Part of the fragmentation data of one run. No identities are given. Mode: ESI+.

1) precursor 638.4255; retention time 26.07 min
<pre>
(184.073 632)
(393.086 30)
(394.089 28)
(525.181 53)
(526.184 182)
(581.243 126)
(582.246 1000)
</pre>

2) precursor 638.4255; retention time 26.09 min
<pre>
(183.983 149)
(526.241 42)
(581.335 136)
(582.295 1000)
(583.414 25)
(620.458 30)
(621.526 29)
</pre>

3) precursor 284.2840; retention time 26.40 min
<pre>
(128.049 20)
(142.054 23)
(150.071 26)
(164.094 28)
(171.092 22)
(178.126 27)
(185.119 25)
(192.138 23)
(199.201 30)
(213.171 29)
(227.208 23)
(247.259 27)
(248.246 581)
(249.214 94)
(265.294 39)
(266.219 1000)
(267.197 179)
</pre>

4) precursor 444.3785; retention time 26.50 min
<pre>
(128.954 108)
(142.175 106)
(176.992 823)
(252.991 99)
(311.294 1000)
(365.303 143)
(384.965 124)
(397.390 100)
(412.870 130)
(444.380 340)
</pre>

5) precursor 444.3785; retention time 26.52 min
<pre>
(177.034 1000)
(205.112 61)
(233.225 45)
(255.272 43)
(278.336 41)
(288.352 42)
(310.260 40)
(311.287 592)
(312.281 42)
(324.288 46)
(326.346 108)
(347.427 85)
(365.433 208)
(367.319 82)
(374.389 48)
(384.390 81)
(386.309 115)
(387.281 56)
(388.368 48)
(400.352 43)
(401.219 66)
(402.800 108)
(408.414 55)
(409.505 44)
(426.351 578)
(427.391 824)
(428.294 65)
(429.199 48)
</pre>

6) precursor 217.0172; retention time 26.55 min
<pre>
(93.031 29)
(111.100 114)
(114.131 34)
(115.005 82)
(119.095 118)
(121.078 92)
(123.106 71)
(129.131 69)
(130.018 22)
(130.985 50)
(133.063 95)
(135.104 41)
(143.097 27)
(144.938 21)
(147.093 268)
(148.068 24)
(154.983 570)
(157.037 1000)
(157.960 263)
(159.068 27)
(161.144 248)
(173.043 784)
(175.109 240)
(176.045 192)
(181.142 70)
(184.979 34)
(199.029 953)
(200.082 155)
</pre>

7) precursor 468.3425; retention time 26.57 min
<pre>
(164.920 82)
(294.316 520)
(295.319 556)
(296.322 1000)
(312.326 217)
(313.329 225)
(314.333 558)
(392.295 29)
(393.297 70)
(394.299 157)
(449.323 72)
(450.325 619)
</pre>

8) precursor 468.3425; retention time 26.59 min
<pre>
(295.282 23)
(312.313 78)
(313.317 174)
(314.327 124)
(425.325 88)
(448.396 38)
(449.360 729)
(450.347 1000)
</pre>

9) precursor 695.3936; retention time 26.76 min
<pre>
(121.064 23)
(128.953 40)
(180.112 21)
(191.236 22)
(219.779 22)
(294.867 22)
(324.200 22)
(339.395 22)
(353.188 153)
(389.835 21)
(433.116 21)
(525.212 38)
(581.279 303)
(586.449 23)
(637.342 1000)
(672.191 22)
(695.394 128)
</pre>

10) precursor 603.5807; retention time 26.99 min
<pre>
(273.217 69)
(291.249 167)
(296.267 459)
(308.286 1000)
(518.380 20)
(543.473 28)
(545.433 71)
(585.461 76)
(586.547 47)
(603.586 99)
</pre>

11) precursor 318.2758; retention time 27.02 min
<pre>
(95.013 123)
(109.006 146)
(139.173 175)
(144.861 140)
(151.110 265)
(153.060 167)
(163.053 157)
(168.188 250)
(185.031 188)
(186.111 161)
(191.205 250)
(206.990 194)
(208.961 357)
(215.127 180)
(217.204 223)
(236.011 142)
(258.171 243)
(260.190 289)
(262.302 228)
(272.328 182)
(274.227 281)
(275.274 291)
(283.298 144)
(289.232 303)
(299.258 228)
(300.293 900)
(301.232 835)
(318.274 1000)
</pre>

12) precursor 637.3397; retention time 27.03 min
<pre>
(165.031 131)
(229.099 24)
(239.084 22)
(241.063 75)
(297.125 119)
(353.188 1000)
(393.087 29)
(525.156 28)
(525.221 245)
(581.283 957)
(637.343 981)
</pre>

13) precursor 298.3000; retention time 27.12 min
<pre>
(263.265 861)
(280.302 167)
(281.274 1000)
</pre>

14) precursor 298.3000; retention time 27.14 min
<pre>
(150.083 20)
(165.093 23)
(179.094 20)
(199.143 22)
(213.240 24)
(228.147 22)
(261.218 48)
(262.228 133)
(263.222 546)
(280.265 246)
(281.233 1000)
</pre>

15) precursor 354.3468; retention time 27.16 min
<pre>
(88.016 34)
(102.979 1000)
(110.060 29)
(111.067 36)
(118.924 29)
(135.087 31)
(137.140 30)
(151.051 35)
(163.067 34)
(175.004 657)
(185.970 35)
(192.082 45)
(239.212 104)
(267.061 134)
(268.891 50)
(280.229 28)
(282.255 48)
(284.197 33)
(285.085 56)
(294.206 90)
(295.200 30)
(297.253 37)
(298.311 36)
(318.302 70)
(319.261 205)
(336.320 907)
(337.247 617)
(345.246 37)
</pre>

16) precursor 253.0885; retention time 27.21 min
<pre>
(97.079 28)
(109.142 61)
(123.119 81)
(125.108 38)
(137.160 40)
(138.133 92)
(139.156 47)
(149.153 28)
(153.029 45)
(154.096 27)
(161.130 37)
(169.096 57)
(175.183 40)
(177.107 75)
(178.204 51)
(179.156 65)
(181.139 48)
(193.063 455)
(194.204 60)
(195.055 913)
(196.206 185)
(197.161 58)
(207.206 39)
(210.935 490)
(217.235 217)
(218.230 64)
(235.198 1000)
(236.268 316)
</pre>

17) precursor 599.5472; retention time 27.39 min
<pre>
(213.148 122)
(225.102 117)
(230.167 138)
(254.175 118)
(256.805 123)
(311.281 177)
(317.166 124)
(405.350 133)
(453.392 143)
(467.404 138)
(487.521 116)
(511.334 254)
(512.268 153)
(513.996 177)
(515.185 327)
(521.298 141)
(525.126 144)
(539.078 301)
(540.382 369)
(541.464 262)
(544.428 182)
(546.560 155)
(551.312 111)
(556.171 190)
(567.491 145)
(581.353 851)
(582.451 1000)
(591.134 312)
</pre>

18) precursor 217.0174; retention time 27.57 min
<pre>
(71.080 38)
(109.081 31)
(111.015 52)
(114.073 79)
(115.062 59)
(123.836 30)
(129.045 43)
(129.981 42)
(133.079 118)
(145.135 44)
(147.141 58)
(153.086 24)
(154.050 26)
(155.065 423)
(156.159 53)
(157.069 1000)
(158.021 131)
(159.189 36)
(161.033 127)
(173.079 495)
(175.122 187)
(175.969 116)
(176.873 57)
(189.235 97)
(198.115 101)
(199.120 684)
(207.951 67)
</pre>

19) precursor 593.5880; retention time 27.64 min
<pre>
(279.194 29)
(296.219 491)
(297.231 581)
(298.256 1000)
(458.756 58)
(459.372 30)
(508.240 22)
(510.409 127)
(533.243 29)
(535.430 31)
(575.522 117)
(576.691 61)
(585.029 377)
</pre>

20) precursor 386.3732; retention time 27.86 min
<pre>
(97.100 130)
(100.113 178)
(122.857 146)
(128.953 348)
(142.029 136)
(164.928 157)
(177.156 145)
(203.056 138)
(297.286 149)
(324.721 138)
(325.329 280)
(340.303 149)
(368.389 1000)
(369.281 215)
</pre>

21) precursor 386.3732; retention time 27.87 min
<pre>
(132.935 29)
(165.093 28)
(201.205 27)
(203.212 27)
(213.144 34)
(215.136 25)
(253.149 38)
(257.199 27)
(263.301 40)
(274.097 26)
(297.346 93)
(301.142 60)
(302.175 29)
(304.347 247)
(312.366 25)
(323.254 33)
(325.292 112)
(326.313 120)
(327.214 74)
(328.235 110)
(329.050 38)
(333.387 37)
(341.357 50)
(346.260 28)
(354.300 59)
(366.301 38)
(368.369 1000)
(369.308 657)
</pre>

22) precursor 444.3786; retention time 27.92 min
<pre>
(188.189 45)
(191.093 48)
(202.020 70)
(216.062 69)
(257.061 54)
(300.262 501)
(316.177 46)
(325.325 95)
(328.225 48)
(340.308 50)
(340.998 78)
(349.380 63)
(359.263 139)
(370.219 87)
(384.279 452)
(385.290 146)
(386.418 87)
(387.269 45)
(388.264 66)
(395.342 50)
(401.400 83)
(402.304 69)
(409.284 62)
(414.227 84)
(416.392 83)
(426.340 1000)
(427.288 751)
(429.144 91)
</pre>

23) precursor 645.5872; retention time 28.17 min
<pre>
(220.216 86)
(318.348 167)
(348.351 210)
(350.381 162)
(381.434 89)
(441.412 81)
(517.380 79)
(525.496 206)
(532.402 82)
(560.349 182)
(561.179 191)
(569.533 103)
(583.913 82)
(585.649 208)
(586.699 299)
(587.709 90)
(588.548 93)
(600.569 85)
(601.774 142)
(602.807 136)
(604.407 78)
(609.781 230)
(610.488 234)
(613.598 89)
(618.488 82)
(627.703 1000)
(628.602 510)
(636.788 94)
</pre>

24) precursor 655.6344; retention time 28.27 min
<pre>
(330.100 29)
(331.093 36)
(410.068 22)
(411.063 41)
(542.161 88)
(543.158 304)
(598.223 135)
(599.222 1000)
</pre>

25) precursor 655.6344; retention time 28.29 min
<pre>
(370.300 26)
(371.306 28)
(542.284 41)
(543.287 96)
(544.280 22)
(597.742 23)
(598.482 145)
(599.349 1000)
(600.339 168)
(638.418 56)
</pre>

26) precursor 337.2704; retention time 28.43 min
<pre>
(95.104 45)
(97.132 50)
(109.071 53)
(123.116 88)
(135.060 40)
(139.063 52)
(151.154 67)
(189.088 50)
(207.114 49)
(209.189 48)
(219.264 50)
(223.136 78)
(225.173 65)
(245.161 57)
(249.231 80)
(253.197 126)
(255.288 65)
(265.267 45)
(277.244 171)
(279.222 51)
(280.315 70)
(281.263 99)
(283.263 326)
(295.285 107)
(301.335 207)
(307.321 234)
(319.277 1000)
(320.227 162)
</pre>

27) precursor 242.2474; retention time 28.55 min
<pre>
(73.945 44)
(100.060 54)
(112.138 69)
(114.098 83)
(116.053 61)
(125.152 84)
(129.102 77)
(144.135 110)
(153.111 51)
(157.943 80)
(165.070 43)
(166.135 66)
(169.055 72)
(174.061 35)
(178.226 43)
(180.232 65)
(182.155 222)
(182.960 88)
(185.152 53)
(189.181 72)
(196.246 82)
(200.163 190)
(206.186 546)
(207.229 354)
(214.240 90)
(223.188 102)
(224.243 963)
(225.215 1000)
</pre>

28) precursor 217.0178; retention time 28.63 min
<pre>
(111.018 43)
(120.997 23)
(125.051 35)
(129.052 35)
(155.062 608)
(156.167 64)
(157.053 1000)
(158.074 78)
(158.993 29)
(161.166 26)
(173.067 584)
(175.189 41)
(176.025 261)
(189.192 76)
(199.096 614)
(200.063 23)
</pre>

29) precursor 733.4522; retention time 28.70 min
<pre>
(184.051 860)
(185.050 124)
(270.330 83)
(380.300 91)
(394.297 92)
(419.181 96)
(463.315 66)
(547.492 86)
(568.192 83)
(592.423 105)
(613.307 129)
(648.230 149)
(649.292 141)
(651.516 135)
(671.632 174)
(672.724 117)
(673.506 78)
(674.586 131)
(675.542 73)
(676.423 182)
(688.656 87)
(689.526 94)
(694.591 98)
(697.619 102)
(698.401 406)
(702.267 95)
(715.532 455)
(716.557 1000)
</pre>

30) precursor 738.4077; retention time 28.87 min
<pre>
(184.073 16)
(191.143 19)
(213.125 118)
(530.265 9)
(532.278 7)
(548.273 209)
(738.408 1000)
</pre>

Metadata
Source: Homo sapiens
Instrument: LTQ Orbitrap Velos
Material: Calu-3 2B4 cells
Method: lipidomics, positive mode
Time: 3 hours
Treatment: MERS-CoV delta4b mutant infection
Title: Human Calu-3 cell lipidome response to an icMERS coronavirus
